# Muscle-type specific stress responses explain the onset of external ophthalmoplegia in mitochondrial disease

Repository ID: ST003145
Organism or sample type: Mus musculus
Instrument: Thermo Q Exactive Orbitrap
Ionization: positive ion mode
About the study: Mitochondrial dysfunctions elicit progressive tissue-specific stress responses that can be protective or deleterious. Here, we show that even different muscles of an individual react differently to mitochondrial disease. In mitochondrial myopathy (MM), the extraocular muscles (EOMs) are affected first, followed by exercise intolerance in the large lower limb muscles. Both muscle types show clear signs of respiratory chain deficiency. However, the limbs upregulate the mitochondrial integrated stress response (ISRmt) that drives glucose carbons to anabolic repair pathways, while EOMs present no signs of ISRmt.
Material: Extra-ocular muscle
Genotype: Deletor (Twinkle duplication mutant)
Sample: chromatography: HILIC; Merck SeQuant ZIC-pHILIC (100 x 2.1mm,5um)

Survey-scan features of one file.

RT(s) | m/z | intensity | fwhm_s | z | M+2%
560 | 174.124 | 1.7e5 | 7 | - | -
560 | 186.043 | 1.6e5 | 7 | - | -
560 | 200.165 | 1.5e5 | 8 | - | -
560 | 222.054 | 1.5e5 | 7 | - | -
560 | 202.107 | 1.5e5 | 17 | - | -
560 | 240.065 | 1.4e5 | 6 | - | -
560 | 194.048 | 1.4e5 | 6 | - | -
560 | 208.064 | 1.3e5 | 10 | - | -
560 | 192.175 | 1.2e5 | 14 | - | -
560 | 138.055 | 1.2e5 | 13 | - | -
560 | 213.054 | 1.2e5 | 18 | - | -
560 | 220.093 | 1.2e5 | 9 | - | -
560 | 252.181 | 9.6e4 | 9 | - | -
561 | 116.067 | 2.0e6 | 15 | - | -
561 | 116.075 | 1.9e6 | 13 | 1 | 55
561 | 102.091 | 8.8e5 | 8 | - | -
561 | 157.097 | 6.5e5 | 14 | - | -
561 | 116.039 | 3.4e5 | 14 | - | -
561 | 116.079 | 3.2e5 | 14 | - | -
561 | 298.106 | 1.3e5 | 8 | - | -
561 | 126.022 | 1.3e5 | 21 | - | -
561 | 87.044 | 1.1e5 | 13 | - | -
561 | 323.038 | 9.9e4 | 6 | - | -
562 | 116.037 | 5.5e5 | 13 | - | -
563 | 190.127 | 2.2e5 | 9 | - | -
563 | 268.141 | 2.0e5 | 13 | - | -
563 | 264.124 | 1.1e5 | 14 | - | -
564 | 143.081 | 5.7e5 | 5 | - | -
564 | 134.081 | 5.2e5 | 16 | - | -
564 | 322.055 | 4.7e5 | 13 | - | -
564 | 399.162 | 3.7e5 | 10 | - | -
564 | 202.082 | 2.5e5 | 10 | - | -
564 | 270.148 | 2.3e5 | 14 | - | -
564 | 229.145 | 2.2e5 | 10 | - | -
564 | 135.030 | 1.7e5 | 12 | - | -
564 | 145.097 | 1.2e5 | 17 | - | -
564 | 329.154 | 1.1e5 | 19 | - | -
564 | 132.066 | 1.0e5 | 21 | - | -
565 | 132.077 | 6.4e5 | 16 | - | -
565 | 306.081 | 3.5e5 | 13 | - | -
565 | 250.051 | 3.2e5 | 68 | - | -
565 | 75.100 | 3.1e5 | 131 | - | -
565 | 138.066 | 2.1e5 | 9 | - | -
565 | 201.112 | 1.8e5 | 8 | - | -
565 | 219.123 | 1.2e5 | 13 | - | -
568 | 247.129 | 1.8e5 | 13 | - | -
568 | 264.133 | 1.3e5 | 9 | - | -
568 | 244.118 | 1.2e5 | 10 | - | -
569 | 282.120 | 1.3e6 | 12 | 1 | -
569 | 190.144 | 8.4e5 | 13 | 1 | -
569 | 186.185 | 5.8e5 | 24 | - | -
569 | 230.152 | 3.2e5 | 10 | - | -
569 | 183.101 | 2.1e5 | 17 | - | -
569 | 371.113 | 1.9e5 | 6 | - | -
569 | 209.154 | 1.7e5 | 81 | - | -
569 | 297.144 | 1.6e5 | 7 | - | -
569 | 128.071 | 1.3e5 | 12 | - | -
569 | 206.154 | 1.2e5 | 26 | - | -
570 | 147.044 | 6.2e5 | 13 | - | -
570 | 123.044 | 5.0e5 | 10 | - | -
570 | 418.156 | 1.9e5 | 9 | - | -
570 | 183.078 | 1.9e5 | 7 | - | -
570 | 142.086 | 1.5e5 | 17 | - | -
570 | 363.155 | 1.5e5 | 6 | - | -
571 | 161.092 | 1.9e6 | 10 | - | -
571 | 149.027 | 5.3e5 | 8 | - | -
571 | 119.049 | 3.0e5 | 9 | - | -
571 | 270.120 | 2.2e5 | 7 | - | -
571 | 150.078 | 1.9e5 | 6 | - | -
571 | 73.016 | 1.2e5 | 21 | - | -
572 | 102.091 | 2.1e6 | 28 | - | -
572 | 100.076 | 5.7e5 | 110 | - | -
572 | 144.066 | 3.0e5 | 8 | - | -
572 | 74.024 | 1.2e5 | 7 | - | -
574 | 275.135 | 3.4e5 | 9 | - | -
574 | 60.058 | 3.0e5 | 7 | - | -
574 | 130.050 | 1.9e5 | 8 | - | -
575 | 199.037 | 1.4e6 | 10 | - | -
575 | 60.081 | 9.5e5 | 6 | - | -
575 | 105.074 | 4.3e5 | 5 | - | -
576 | 85.028 | 4.2e5 | 3 | - | -
579 | 161.893 | 1.2e6 | 16 | - | -
579 | 103.039 | 8.5e5 | 13 | - | -
579 | 177.043 | 7.4e5 | 9 | - | -
579 | 715.063 | 3.8e5 | 9 | - | -
581 | 179.041 | 6.5e5 | 12 | - | -
581 | 59.069 | 4.8e5 | 15 | - | -
582 | 85.028 | 9.3e5 | 7 | - | -
582 | 59.072 | 5.4e5 | 13 | - | -
583 | 100.112 | 8.2e5 | 6 | - | -
583 | 323.217 | 5.0e5 | 6 | - | -
584 | 162.331 | 1.6e6 | 12 | - | -
584 | 220.082 | 6.6e5 | 19 | - | -
584 | 134.081 | 4.9e5 | 21 | - | -
585 | 161.130 | 8.8e5 | 13 | - | -
585 | 193.082 | 6.5e5 | 8 | - | -
585 | 408.143 | 4.8e5 | 12 | - | -
586 | 162.156 | 6.6e5 | 19 | - | -
586 | 161.140 | 5.7e5 | 10 | - | -
586 | 91.668 | 3.5e5 | 8 | - | -
588 | 141.999 | 2.1e6 | 13 | - | -
589 | 162.088 | 7.8e5 | 7 | - | -
589 | 176.139 | 6.3e5 | 13 | - | -
589 | 117.110 | 4.6e5 | 7 | - | -
589 | 186.185 | 3.8e5 | 16 | - | -
590 | 291.191 | 6.1e5 | 13 | - | -
590 | 332.075 | 3.3e5 | 3 | - | -
591 | 133.061 | 5.3e5 | 13 | - | -
591 | 407.206 | 3.7e5 | 44 | - | -
592 | 596.216 | 5.1e5 | 14 | - | -
592 | 327.008 | 4.3e5 | 48 | - | -
592 | 158.154 | 4.0e5 | 8 | - | -
592 | 218.042 | 3.0e5 | 6 | - | -
592 | 274.187 | 2.8e5 | 10 | - | -
592 | 160.097 | 2.3e5 | 28 | - | -
592 | 130.050 | 2.0e5 | 19 | - | -
593 | 201.016 | 1.6e6 | 12 | - | -
593 | 132.077 | 1.3e6 | 6 | - | -
593 | 144.102 | 1.1e6 | 12 | - | -
593 | 98.984 | 1.5e5 | 8 | - | -
595 | 576.098 | 2.8e5 | 8 | - | -
595 | 60.045 | 1.6e5 | 41 | - | -
595 | 309.129 | 1.2e5 | 19 | - | -
596 | 120.090 | 2.1e5 | 9 | - | -
596 | 73.065 | 1.7e5 | 15 | - | -
596 | 597.218 | 1.2e5 | 9 | - | -
597 | 82.053 | 1.7e6 | 120 | - | -
597 | 88.076 | 1.3e6 | 47 | - | -
597 | 112.087 | 8.0e5 | 45 | - | -
597 | 86.060 | 6.6e5 | 43 | - | -
597 | 97.040 | 5.1e5 | 33 | - | -
597 | 106.086 | 4.1e5 | 47 | - | -
597 | 60.058 | 3.0e5 | 7 | - | -
597 | 117.102 | 2.6e5 | 7 | - | -
597 | 120.102 | 1.9e5 | 23 | - | -
597 | 56.013 | 1.8e5 | 7 | - | -
597 | 76.039 | 1.7e5 | 9 | - | -
597 | 67.029 | 1.6e5 | 16 | - | -
597 | 144.065 | 1.5e5 | 9 | - | -
597 | 95.024 | 1.3e5 | 8 | - | -
597 | 119.083 | 1.2e5 | 34 | - | -
598 | 204.123 | 2.1e6 | 5 | - | -
598 | 268.104 | 3.9e5 | 10 | - | -
598 | 64.016 | 3.0e5 | 7 | - | -
598 | 314.084 | 2.6e5 | 8 | - | -
598 | 284.197 | 1.9e5 | 16 | - | -
598 | 299.258 | 1.4e5 | 29 | - | -
598 | 378.133 | 1.1e5 | 12 | - | -
598 | 173.081 | 8.9e4 | 13 | - | -
599 | 431.141 | 1.7e6 | 13 | 1 | -
599 | 349.117 | 1.7e6 | 21 | - | -
599 | 575.098 | 9.0e5 | 14 | - | -
599 | 315.158 | 5.8e5 | 22 | - | -
599 | 666.131 | 4.0e5 | 14 | - | -
599 | 395.166 | 2.0e5 | 6 | - | -
599 | 212.149 | 1.4e5 | 16 | - | -
599 | 276.155 | 1.3e5 | 5 | - | -
599 | 476.198 | 1.3e5 | 7 | - | -
599 | 342.202 | 1.0e5 | 13 | - | -
600 | 544.084 | 7.2e5 | 10 | 1 | -
600 | 118.082 | 2.4e5 | 16 | - | -
600 | 162.166 | 2.4e5 | 7 | - | -
600 | 183.102 | 2.3e5 | 40 | - | -
600 | 330.058 | 2.1e5 | 7 | - | -
600 | 149.023 | 2.0e5 | 19 | - | -
600 | 413.176 | 1.6e5 | 12 | - | -
600 | 469.096 | 1.3e5 | 8 | - | -
600 | 298.097 | 1.1e5 | 14 | - | -
600 | 256.082 | 1.1e5 | 9 | - | -
602 | 239.139 | 1.2e6 | 47 | 1 | -
602 | 274.092 | 1.0e6 | 13 | 1 | -
602 | 139.018 | 6.8e5 | 44 | - | -
602 | 229.118 | 6.8e5 | 38 | - | -
602 | 225.131 | 6.5e5 | 52 | - | -
602 | 167.048 | 5.7e5 | 12 | - | -
602 | 123.040 | 4.9e5 | 40 | - | -
602 | 348.070 | 4.8e5 | 15 | - | -
602 | 156.102 | 2.7e5 | 15 | - | -
602 | 256.165 | 1.9e5 | 31 | - | -
602 | 231.097 | 1.6e5 | 19 | - | -
602 | 261.119 | 1.5e5 | 14 | - | -
602 | 382.106 | 1.3e5 | 10 | - | -
602 | 191.111 | 1.2e5 | 8 | - | -
602 | 188.128 | 1.1e5 | 6 | - | -
603 | 100.076 | 6.9e5 | 19 | - | -
603 | 113.107 | 4.7e5 | 19 | - | -
603 | 332.095 | 2.2e5 | 11 | - | -
603 | 359.088 | 2.1e5 | 9 | - | -
603 | 358.170 | 1.2e5 | 12 | - | -
603 | 174.113 | 9.4e4 | 28 | - | -
603 | 179.048 | 9.1e4 | 18 | - | -
604 | 310.113 | 1.7e6 | 12 | 1 | -
604 | 292.103 | 5.7e5 | 13 | - | -
604 | 203.139 | 2.9e5 | 13 | - | -
604 | 168.077 | 2.6e5 | 12 | - | -
604 | 350.121 | 2.6e5 | 22 | - | -
604 | 102.055 | 1.8e5 | 12 | - | -
604 | 293.063 | 1.7e5 | 8 | - | -
604 | 209.154 | 1.6e5 | 35 | - | -
604 | 220.093 | 1.3e5 | 9 | - | -
604 | 233.113 | 1.2e5 | 9 | - | -
604 | 380.112 | 1.1e5 | 11 | - | -
604 | 139.050 | 1.1e5 | 8 | - | -
604 | 142.123 | 9.1e4 | 27 | - | -
605 | 234.077 | 4.4e5 | 15 | - | -
605 | 250.051 | 4.1e5 | 23 | - | -
605 | 205.068 | 3.4e5 | 14 | - | -
605 | 272.134 | 2.1e5 | 16 | - | -
605 | 277.089 | 2.0e5 | 11 | - | -
605 | 219.086 | 1.4e5 | 12 | - | -
605 | 150.058 | 1.3e5 | 11 | - | -
605 | 230.122 | 1.0e5 | 12 | - | -
605 | 180.044 | 9.7e4 | 15 | - | -
606 | 91.095 | 1.8e5 | 16 | - | -
606 | 133.032 | 1.1e5 | 9 | - | -
606 | 131.082 | 9.4e4 | 13 | - | -
606 | 513.127 | 9.0e4 | 9 | - | -
607 | 351.158 | 7.1e5 | 14 | 1 | -
607 | 290.135 | 2.9e5 | 12 | - | -
607 | 176.092 | 2.9e5 | 14 | - | -
607 | 550.235 | 2.6e5 | 11 | - | -
607 | 121.570 | 1.6e5 | 5 | - | -
609 | 178.107 | 4.4e5 | 22 | - | -
609 | 320.091 | 3.0e5 | 13 | - | -
609 | 87.044 | 2.2e5 | 20 | - | -
609 | 95.060 | 1.9e5 | 8 | - | -
609 | 163.083 | 9.5e4 | 14 | - | -
610 | 241.140 | 1.3e6 | 12 | - | -
610 | 301.068 | 5.0e5 | 11 | - | -
610 | 118.090 | 2.6e5 | 28 | - | -
610 | 205.107 | 2.2e5 | 11 | - | -
610 | 118.091 | 2.0e5 | 12 | - | -
610 | 128.057 | 1.6e5 | 13 | - | -
610 | 141.582 | 1.3e5 | 9 | - | -
610 | 198.143 | 1.2e5 | 14 | - | -
610 | 453.138 | 1.1e5 | 8 | - | -
610 | 165.031 | 1.1e5 | 8 | - | -
610 | 256.176 | 1.1e5 | 23 | - | -
610 | 230.043 | 1.1e5 | 13 | - | -
610 | 159.051 | 1.0e5 | 15 | - | -
610 | 197.154 | 9.7e4 | 8 | - | -
611 | 452.217 | 2.1e6 | 15 | 1 | -
611 | 241.142 | 1.2e6 | 7 | - | -
611 | 72.081 | 6.5e5 | 47 | - | -
611 | 171.149 | 6.2e5 | 56 | - | -
611 | 95.060 | 3.3e5 | 13 | - | -
611 | 541.191 | 3.2e5 | 8 | 1 | -
611 | 194.092 | 2.1e5 | 10 | - | -
611 | 283.058 | 1.8e5 | 12 | - | -
611 | 169.086 | 1.4e5 | 26 | - | -
611 | 218.139 | 1.3e5 | 28 | - | -
611 | 318.095 | 1.1e5 | 11 | - | -
611 | 182.024 | 9.2e4 | 27 | - | -
612 | 102.055 | 1.4e6 | 6 | - | -
612 | 241.146 | 5.0e5 | 15 | - | -
612 | 241.109 | 4.0e5 | 10 | - | -
612 | 241.154 | 3.7e5 | 28 | - | -
612 | 419.315 | 1.5e5 | 28 | - | -
613 | 481.252 | 1.7e6 | 10 | 1 | -
613 | 96.068 | 3.7e5 | 9 | - | -
613 | 279.086 | 3.2e5 | 14 | - | -
613 | 153.066 | 3.0e5 | 15 | - | -
613 | 132.066 | 3.0e5 | 14 | - | -
613 | 189.087 | 2.8e5 | 15 | - | -
613 | 234.134 | 2.5e5 | 36 | - | -
613 | 257.153 | 2.2e5 | 34 | - | -
613 | 109.076 | 1.8e5 | 13 | - | -
613 | 389.104 | 1.2e5 | 18 | - | -
613 | 434.207 | 1.1e5 | 16 | - | -
614 | 263.111 | 1.7e6 | 7 | 1 | -
614 | 132.077 | 1.5e6 | 5 | - | -
614 | 204.123 | 1.4e6 | 6 | - | -
614 | 197.140 | 1.1e6 | 15 | - | -
614 | 134.081 | 9.2e5 | 17 | - | -
614 | 168.113 | 5.3e5 | 15 | - | -
614 | 224.103 | 4.7e5 | 15 | - | -
614 | 256.093 | 4.3e5 | 13 | - | -
614 | 60.281 | 2.5e5 | 10 | - | -
614 | 503.233 | 2.1e5 | 7 | - | -
614 | 59.073 | 2.0e5 | 14 | - | -
614 | 187.097 | 1.8e5 | 23 | - | -
614 | 180.113 | 1.7e5 | 16 | - | -
614 | 239.149 | 1.1e5 | 24 | - | -
616 | 176.128 | 8.4e5 | 13 | 1 | -
616 | 206.102 | 2.0e5 | 13 | - | -
616 | 126.103 | 1.9e5 | 12 | - | -
616 | 179.129 | 1.4e5 | 16 | - | -
618 | 126.022 | 1.7e6 | 3 | - | -
618 | 189.076 | 2.3e5 | 10 | - | -
618 | 117.066 | 2.3e5 | 19 | - | -
618 | 244.137 | 1.6e5 | 12 | - | -
618 | 171.138 | 9.4e4 | 12 | - | -
619 | 144.982 | 8.1e5 | 27 | - | -
619 | 120.062 | 4.5e5 | 10 | - | -
619 | 171.065 | 2.7e5 | 12 | - | -
619 | 188.103 | 1.8e5 | 12 | - | -
619 | 141.091 | 9.0e4 | 9 | - | -
620 | 366.144 | 3.8e5 | 13 | - | -
620 | 358.197 | 1.6e5 | 13 | - | -
620 | 56.013 | 1.5e5 | 26 | - | -
620 | 388.230 | 1.4e5 | 9 | - | -
620 | 212.118 | 1.3e5 | 34 | - | -
620 | 384.150 | 1.2e5 | 25 | - | -
620 | 163.071 | 9.7e4 | 14 | - | -
620 | 125.071 | 9.2e4 | 16 | - | -
621 | 159.076 | 3.0e5 | 8 | - | -
621 | 198.097 | 1.8e5 | 12 | - | -
621 | 115.123 | 1.7e5 | 28 | - | -
621 | 219.109 | 1.4e5 | 9 | - | -
621 | 491.158 | 1.1e5 | 9 | - | -
621 | 212.111 | 1.1e5 | 9 | - | -
621 | 185.117 | 1.0e5 | 17 | - | -
623 | 205.118 | 6.4e5 | 12 | - | -
623 | 166.086 | 5.0e5 | 33 | - | -
623 | 131.162 | 2.7e5 | 28 | - | -
623 | 161.092 | 2.7e5 | 13 | - | -
623 | 239.124 | 1.7e5 | 7 | - | -
623 | 166.107 | 1.1e5 | 12 | - | -
623 | 199.180 | 9.3e4 | 22 | - | -
624 | 138.600 | 1.8e6 | 5 | - | -
624 | 191.103 | 1.5e6 | 10 | 1 | -
624 | 204.098 | 3.6e5 | 26 | - | -
624 | 331.153 | 3.5e5 | 13 | - | -
624 | 401.215 | 3.4e5 | 15 | - | -
624 | 121.063 | 2.9e5 | 10 | - | -
624 | 487.279 | 2.4e5 | 8 | - | -
624 | 187.108 | 2.3e5 | 12 | - | -
624 | 246.181 | 1.5e5 | 13 | - | -
624 | 230.079 | 1.3e5 | 6 | - | -
624 | 173.092 | 1.2e5 | 9 | - | -
624 | 172.133 | 1.2e5 | 38 | - | -
624 | 247.129 | 1.1e5 | 10 | - | -
624 | 441.154 | 1.1e5 | 5 | - | -
624 | 254.139 | 1.0e5 | 33 | - | -
624 | 277.188 | 9.9e4 | 8 | - | -
624 | 180.087 | 9.4e4 | 10 | - | -
624 | 173.081 | 9.3e4 | 14 | - | -
625 | 108.011 | 7.0e5 | 5 | - | -
625 | 56.050 | 5.8e5 | 13 | - | -
625 | 174.076 | 2.0e5 | 10 | - | -
625 | 213.094 | 1.9e5 | 41 | - | -
625 | 84.044 | 1.8e5 | 14 | - | -
625 | 168.069 | 1.4e5 | 34 | - | -
625 | 298.097 | 1.3e5 | 12 | - | -
626 | 148.004 | 5.0e5 | 8 | - | -
626 | 146.081 | 3.8e5 | 15 | - | -
626 | 260.172 | 1.8e5 | 12 | - | -
626 | 196.170 | 1.3e5 | 22 | - | -
627 | 212.104 | 6.0e5 | 8 | - | -
627 | 370.095 | 3.4e5 | 10 | - | -
627 | 230.044 | 2.7e5 | 14 | - | -
627 | 212.085 | 2.7e5 | 34 | - | -
627 | 331.002 | 1.4e5 | 34 | - | -
628 | 495.109 | 1.4e6 | 9 | - | -
628 | 246.022 | 3.9e5 | 10 | - | -
628 | 233.113 | 3.8e5 | 9 | - | -
628 | 332.147 | 3.1e5 | 5 | - | -
628 | 309.129 | 1.7e5 | 10 | - | -
628 | 156.138 | 1.0e5 | 34 | - | -
630 | 144.982 | 1.1e6 | 20 | - | -
630 | 170.058 | 8.7e5 | 8 | - | -
630 | 620.124 | 4.0e5 | 14 | - | -
630 | 138.066 | 3.2e5 | 41 | - | -
630 | 314.032 | 2.1e5 | 5 | - | -
630 | 338.253 | 2.1e5 | 13 | - | -
630 | 98.983 | 1.8e5 | 7 | - | -
630 | 156.077 | 1.4e5 | 31 | - | -
631 | 206.048 | 8.4e5 | 9 | - | -
631 | 137.046 | 7.7e5 | 5 | - | -
631 | 398.033 | 6.8e5 | 5 | - | -
631 | 100.076 | 4.2e5 | 22 | - | -
631 | 330.009 | 3.7e5 | 8 | - | -
631 | 273.018 | 3.0e5 | 6 | - | -
631 | 745.138 | 2.1e5 | 9 | - | -
631 | 119.082 | 1.4e5 | 8 | - | -
631 | 168.047 | 9.8e4 | 5 | - | -
632 | 559.158 | 1.3e6 | 9 | 1 | -
632 | 251.050 | 4.9e5 | 6 | - | -
632 | 139.123 | 3.1e5 | 30 | - | -
633 | 258.124 | 2.1e6 | 6 | - | -
633 | 104.106 | 8.8e5 | 7 | - | -
633 | 254.036 | 6.1e5 | 12 | - | -
635 | 362.084 | 4.1e5 | 9 | - | -
635 | 193.144 | 3.6e5 | 20 | - | -
635 | 60.081 | 3.5e5 | 9 | - | -
635 | 126.004 | 2.9e5 | 8 | - | -
635 | 110.007 | 2.7e5 | 14 | - | -
636 | 258.088 | 1.9e6 | 7 | - | -
636 | 126.014 | 1.3e6 | 8 | - | -
636 | 125.984 | 9.8e5 | 16 | - | -
636 | 129.021 | 7.5e5 | 14 | - | -
636 | 98.984 | 7.0e5 | 7 | - | -
636 | 247.140 | 4.9e5 | 10 | - | -
636 | 71.073 | 4.8e5 | 7 | - | -
636 | 217.107 | 2.9e5 | 26 | - | -
638 | 295.026 | 1.7e6 | 19 | - | -
638 | 104.107 | 1.5e6 | 8 | - | -
638 | 284.106 | 1.1e6 | 10 | - | -
638 | 251.026 | 9.8e5 | 12 | - | -
638 | 437.067 | 9.7e5 | 17 | - | -
